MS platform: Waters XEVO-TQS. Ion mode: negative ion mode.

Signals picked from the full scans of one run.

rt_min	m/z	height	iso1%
9.00	120.930	1.7e6	-
9.00	264.977	1.5e6	-
9.00	197.244	1.3e6	-
9.00	252.877	1.1e6	-
9.05	173.172	2.5e6	-
9.05	172.404	2.4e6	-
9.05	256.334	1.9e6	-
9.05	154.926	1.9e6	-
9.05	136.552	1.9e6	-
9.05	253.005	1.2e6	-
9.05	292.312	1.1e6	-
9.09	94.552	4.9e6	-
9.09	172.724	3.4e6	-
9.09	172.980	3.1e6	-
9.09	172.596	2.9e6	-
9.09	172.532	2.3e6	-
9.09	197.052	1.3e6	-
9.14	172.852	3.0e6	-
9.14	294.425	2.6e6	-
9.14	154.670	2.6e6	-
9.14	194.427	2.2e6	-
9.14	208.000	2.1e6	-
9.14	303.900	2.0e6	-
9.14	155.054	2.0e6	-
9.14	312.670	1.0e6	-
9.18	154.862	2.1e6	-
9.18	232.647	1.9e6	-
9.18	292.249	1.4e6	-
9.22	172.788	3.2e6	-
9.22	264.913	2.2e6	-
9.22	155.118	1.8e6	-
9.22	196.796	1.6e6	-
9.22	196.860	1.6e6	-
9.22	204.287	1.2e6	-
9.22	272.595	1.2e6	-
9.27	95.192	4.7e6	-
9.27	173.108	2.8e6	-
9.27	294.681	1.9e6	-
9.27	116.320	1.6e6	-
9.27	450.878	1.1e6	-
